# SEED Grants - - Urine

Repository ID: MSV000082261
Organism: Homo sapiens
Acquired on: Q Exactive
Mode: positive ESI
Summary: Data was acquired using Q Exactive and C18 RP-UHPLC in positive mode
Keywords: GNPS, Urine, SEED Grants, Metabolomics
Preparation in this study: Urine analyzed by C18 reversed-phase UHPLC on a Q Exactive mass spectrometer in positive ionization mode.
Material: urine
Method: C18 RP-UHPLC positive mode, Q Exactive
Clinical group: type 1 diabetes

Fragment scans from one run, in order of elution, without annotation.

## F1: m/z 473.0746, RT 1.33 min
105.0334 12
118.0650 45
130.0652 3
150.9834 4
208.0055 46
225.0320 17
226.0160 10
250.0269 15
268.0415 7
296.2219 4
310.0396 5
325.0627 100
326.0657 7
327.0433 4
328.0496 14
329.0529 3
341.0562 4
343.0733 18
413.0423 7

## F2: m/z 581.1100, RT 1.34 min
52.0820 3
70.0654 11
171.0332 5
190.0501 9
196.0263 25
210.0439 28
214.0365 70
215.0214 32
224.0292 100
228.0537 5
232.0473 9
233.0331 25
236.0224 36
240.0152 28
241.0003 32
254.0333 60
258.0259 83
331.0932 11
340.0601 5
401.0648 57
402.0491 76
419.0722 18
420.0751 9

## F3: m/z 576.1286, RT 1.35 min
192.0328 31
210.0436 100
211.0469 4
218.0116 4
228.0542 19
236.0227 59
254.0332 94
255.0367 4
272.0436 5
327.1010 29
345.1120 5
353.0804 7
397.0705 74
398.0735 7
415.0809 27

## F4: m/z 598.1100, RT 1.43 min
153.8087 3
210.0434 6
236.0224 5
254.0338 15
258.0044 69
276.0149 50
393.0744 6
397.0735 4
409.0563 4
419.0521 100
420.0569 6
437.0611 5

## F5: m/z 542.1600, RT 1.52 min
67.9649 4
116.0018 6
123.1134 3
142.0177 5
160.0279 8
192.0347 5
206.0484 18
259.0746 100
260.0580 7
277.0857 95
349.2624 4
434.1145 4
438.1332 5
444.4540 4
482.1219 36

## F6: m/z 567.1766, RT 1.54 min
97.9914 4
116.0018 8
134.0122 6
142.0173 8
160.0281 14
192.0329 11
206.0488 11
210.0434 4
218.0487 4
224.0596 4
227.0702 3
259.0750 100
260.0558 6
260.0841 3
277.0854 69
303.0697 21
312.0707 4
321.0755 4
344.1282 16
567.1766 5

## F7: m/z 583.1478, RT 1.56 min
91.0543 3
157.9900 12
165.0004 5
175.0164 8
208.0055 16
230.0264 6
232.0421 16
234.0210 100
235.0248 7
243.0427 4
273.0311 15
274.0393 49
275.0464 62
276.0313 5
291.0431 4
293.0575 70
294.0620 5
307.0368 46
308.0407 4
319.0372 25
360.1024 8
361.0835 13
411.0992 6

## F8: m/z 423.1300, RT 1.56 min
75.0442 4
93.0698 19
116.0021 7
123.1168 4
134.0126 7
151.1114 5
160.0281 5
192.0331 5
206.0484 12
218.0491 4
224.0595 4
259.0750 100
260.0583 6
260.0789 5
274.0393 27
277.0854 68
319.1071 6
321.0752 16
339.0866 7
363.0969 14

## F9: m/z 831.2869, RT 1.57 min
116.0018 3
134.0124 3
142.0175 5
160.0280 10
192.0329 7
206.0488 9
227.0701 4
259.0750 100
260.0582 4
260.0827 5
277.0853 71
278.0933 3
303.0650 3
344.1282 17
395.1267 4
435.1212 3
479.1968 6
523.1860 4
567.1765 21

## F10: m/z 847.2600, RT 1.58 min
157.9895 9
175.0165 4
208.0055 9
232.0422 15
234.0211 79
235.0230 5
261.0315 5
273.0312 13
274.0393 100
275.0460 70
276.0309 5
293.0577 78
294.0602 6
307.0369 46
319.0366 27
360.1003 7
361.0847 10
411.0998 5
478.1435 5
480.1226 4
495.1677 4
539.1551 5
583.1456 6

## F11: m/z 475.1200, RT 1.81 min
79.9622 6
98.9530 7
114.0659 9
131.0019 7
239.0585 9
257.0693 100
265.1162 23
267.0547 12
275.0785 50
285.0652 12
299.0798 32
327.0743 43
355.0685 26
415.0914 70
433.1016 42

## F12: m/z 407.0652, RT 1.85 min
98.9869 7
116.9970 7
135.0078 8
153.0909 5
181.0172 18
188.0701 4
199.0276 44
217.0384 7
223.0393 9
225.0543 4
241.0495 20
244.9783 17
262.9892 66
263.9931 5
280.9996 9
287.0003 22
305.0107 100
306.0145 5
323.0218 37
347.0341 8

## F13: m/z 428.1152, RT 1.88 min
61.0400 39
107.0494 3
133.0647 93
136.0759 5
175.0766 4
193.0495 100
193.0858 97
206.0482 33
234.1863 3
251.1033 12
252.1956 16

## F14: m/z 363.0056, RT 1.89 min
85.0286 4
89.9637 25
130.1223 5
131.9853 35
132.9696 8
149.9961 71
151.1119 4
153.0909 4
157.9650 9
168.1022 5
169.1226 11
174.9914 53
175.9754 19
180.9947 5
193.0018 100
196.0054 15
196.9889 4
198.0211 23
212.9843 4
223.0160 5
239.0111 13
241.0261 15
257.0219 9
259.0716 13
267.1225 3
302.9734 9

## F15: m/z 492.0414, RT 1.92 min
61.0400 17
98.9867 5
114.0663 11
135.0077 4
161.0596 17
181.0172 12
193.0858 17
199.0278 31
217.0390 6
223.0401 4
241.0494 12
244.9785 18
255.0309 5
262.9891 55
273.0426 3
280.9993 6
286.9989 23
305.0106 100
323.0218 44

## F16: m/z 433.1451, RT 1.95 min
61.0400 100
131.0466 14
137.0596 24
179.0702 13
211.0035 16

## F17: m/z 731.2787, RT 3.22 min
56.9654 4
84.9598 5
112.9906 5
128.9857 5
131.0017 6
144.9811 6
149.0123 3
152.9859 8
162.9906 5
170.9964 12
186.9920 4
189.0070 6
209.0850 14
209.1147 13
227.0955 72
228.0998 5
245.1059 35
255.0903 8
269.1057 22
279.0898 4
281.1053 25
283.1208 5
297.1001 47
309.0991 5
325.0954 19
339.1123 5
343.1057 4
349.0959 8
367.1054 7
385.1151 13
403.1276 100
404.1304 8
421.1372 10
471.1172 5
555.2482 17
731.2828 5

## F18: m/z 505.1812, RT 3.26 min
85.0285 3
114.0663 3
125.0959 5
128.9860 5
144.9808 6
146.9966 3
149.0123 3
152.9860 7
162.9915 3
170.9967 11
184.1332 8
189.0070 6
203.1100 18
209.0845 16
220.1366 6
227.0955 41
245.1059 31
255.0904 6
269.1053 15
281.1050 17
287.1164 10
297.1000 27
299.1158 12
315.1099 14
325.0957 7
343.1058 10
349.0964 5
385.1163 22
403.1277 100
404.1303 11
421.1377 6
445.1498 36

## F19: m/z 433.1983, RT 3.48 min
81.0698 3
85.0283 9
95.0853 4
114.0664 5
159.1163 3
161.1330 5
174.9797 9
180.1019 100
181.1055 4
203.1426 4
221.1535 13
361.1847 4
433.2032 17

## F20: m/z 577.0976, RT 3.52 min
59.0496 5
89.0598 3
131.0708 4
251.0239 6
303.0858 6
341.0343 4
359.0427 32
377.0538 100
378.0606 5
395.0656 23
401.0592 14
419.0724 19
447.0630 3
475.0518 3
479.3577 3

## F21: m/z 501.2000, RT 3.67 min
61.0400 17
127.0755 7
151.0753 100
166.1223 4
175.0752 11
247.1324 39
265.1431 18
271.2055 3
283.0961 9
325.1980 11

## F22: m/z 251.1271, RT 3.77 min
67.0545 24
69.0338 22
79.0544 35
81.0701 22
83.0492 29
85.0285 51
91.0540 44
93.0700 32
95.0490 23
95.0855 19
105.0699 33
107.0490 54
107.0854 17
111.0440 54
117.0702 21
119.0491 21
121.0648 33
129.0545 98
129.0696 19
131.0852 29
133.0648 66
137.0598 18
145.1010 57
147.0802 28
155.0702 18
155.0857 29
159.1170 22
169.1008 22
173.0957 54
187.1119 52
191.1064 100
209.1174 22
211.1076 34
215.1067 49
233.1170 76
251.1257 87

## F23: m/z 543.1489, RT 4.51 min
114.0660 19
263.0952 4
281.1053 100
281.1346 5
282.1101 10
289.2156 3
299.1158 53
323.1268 24
325.0950 16
343.1070 23
367.1070 28
385.1277 11
395.1010 4
423.0960 6
483.1152 3

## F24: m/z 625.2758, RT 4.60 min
49.9992 5
61.0400 6
81.9427 5
98.9867 29
116.9850 7
116.9972 30
117.0920 6
125.1005 6
135.0083 12
144.9803 8
159.0079 9
162.9912 9
187.0028 25
190.9975 100
205.0133 46
209.0076 28
214.9985 10
229.1574 7
233.0084 71
275.0174 8
331.1006 7
378.7036 6
414.3011 35
435.2050 10
463.2006 7
565.2410 13
583.2540 27

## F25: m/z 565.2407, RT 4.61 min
61.0400 56
137.0594 12
173.0962 5
205.1224 100
233.0080 4
481.2457 4

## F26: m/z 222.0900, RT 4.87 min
56.9654 4
61.0401 10
89.9636 4
93.0701 3
95.0490 4
98.9865 16
105.0334 71
105.0697 3
106.0369 11
116.9973 20
132.9692 3
135.0076 37
137.0715 4
144.9918 4
149.0230 8
149.9962 7
153.0181 3
158.0237 10
163.0027 12
163.0755 3
166.0977 5
176.0815 9
180.0656 3
181.0718 75
194.0923 100
222.0875 61

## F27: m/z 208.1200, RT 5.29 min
58.0656 5
84.9597 100
102.9701 24
120.0806 4
120.9810 10
125.9862 17
143.9967 40
149.0597 7
162.0072 5
167.0564 16
181.0970 3
190.1076 20

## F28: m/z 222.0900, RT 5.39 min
56.9652 4
61.0401 4
89.9639 5
91.0535 3
93.0700 4
98.9865 14
105.0335 94
106.0367 11
114.0664 4
116.9973 24
131.9856 3
132.9695 4
135.0078 38
137.0706 4
149.9967 4
153.0180 5
156.9690 5
158.0235 9
160.9640 3
163.0024 12
166.0978 9
176.0823 4
178.9746 5
180.0651 8
181.0719 80
193.0017 4
194.0923 100
195.0958 3
222.0882 64

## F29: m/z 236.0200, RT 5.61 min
74.9311 8
83.0217 18
98.9864 40
116.9970 41
122.0599 3
134.9633 8
135.0076 46
152.9331 9
152.9737 88
159.0189 47
170.9437 38
170.9841 57
172.0756 3
172.9425 8
172.9770 6
177.0294 100
194.9953 17
195.0394 10
200.0452 9
213.0060 10
218.0809 7

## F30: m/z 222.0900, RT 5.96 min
56.9652 5
61.0401 4
81.0335 4
89.9636 4
98.9865 13
105.0335 100
106.0368 15
111.9685 7
116.9971 27
121.0649 4
132.9694 11
135.0077 36
149.9956 4
156.9698 11
158.0238 11
163.0029 3
163.0751 4
166.0974 9
180.0656 10
181.0719 74
194.0923 92
222.0882 60

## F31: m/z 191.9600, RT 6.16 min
90.9032 5
107.9298 4
108.9136 4
132.9250 5
132.9692 7
141.0249 5
146.0601 15
150.9356 37
150.9799 3
151.0500 6
168.9462 100
169.0201 3
186.9567 3
191.9618 5

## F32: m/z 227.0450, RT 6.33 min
84.9597 40
86.0966 6
98.9865 9
100.1120 4
101.9862 6
102.9702 10
114.0664 13
114.9562 4
116.9720 4
116.9971 13
117.9796 10
119.9750 4
119.9965 5
120.9807 4
132.9669 3
135.0076 15
144.9920 30
161.9694 13
163.0026 100
163.9646 4
167.0700 3
181.0131 13
186.0185 6
191.1063 3

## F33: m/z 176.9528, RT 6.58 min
74.9309 5
98.9866 11
116.9968 14
130.0650 100
130.1224 7
131.0686 10
135.0078 19
135.0552 7
135.9262 7
136.0480 7
152.9741 6
153.9367 27
154.0499 4
170.9845 4
171.9469 4

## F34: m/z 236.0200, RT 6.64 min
74.9311 4
83.0218 18
98.9864 33
111.0443 8
116.9970 51
122.0599 3
134.0238 6
134.9633 11
135.0075 42
152.9340 10
152.9737 77
154.9322 3
159.0187 42
170.9449 43
170.9843 57
172.9431 18
172.9773 4
177.0294 100
194.9953 20
195.0407 12
200.0454 4
213.0060 13

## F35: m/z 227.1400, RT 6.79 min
84.9597 40
86.0600 3
86.0965 5
98.9864 11
100.1119 4
101.9862 6
102.9700 10
114.0661 12
116.9970 14
117.9596 3
117.9795 4
118.9671 3
119.9751 11
119.9968 5
120.9806 4
135.0075 15
144.9919 28
161.9699 4
163.0025 100
163.9648 16
181.0132 11
186.0188 6
227.1403 9

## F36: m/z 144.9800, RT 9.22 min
62.9294 17
98.0963 5
103.9554 10
121.9660 100
144.9820 6

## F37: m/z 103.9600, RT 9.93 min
58.0656 100
61.0400 11
62.0434 3

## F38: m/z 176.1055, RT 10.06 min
91.9263 5
135.0788 32
136.0482 100
176.1051 15

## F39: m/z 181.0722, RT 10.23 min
105.0335 100
106.0368 16
116.9718 34
124.0396 4
135.0553 5
139.9880 20
181.0724 14

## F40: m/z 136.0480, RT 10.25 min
91.0542 50
95.0604 53
96.0678 19
109.0760 65
119.0605 17
134.0714 25
136.0483 100
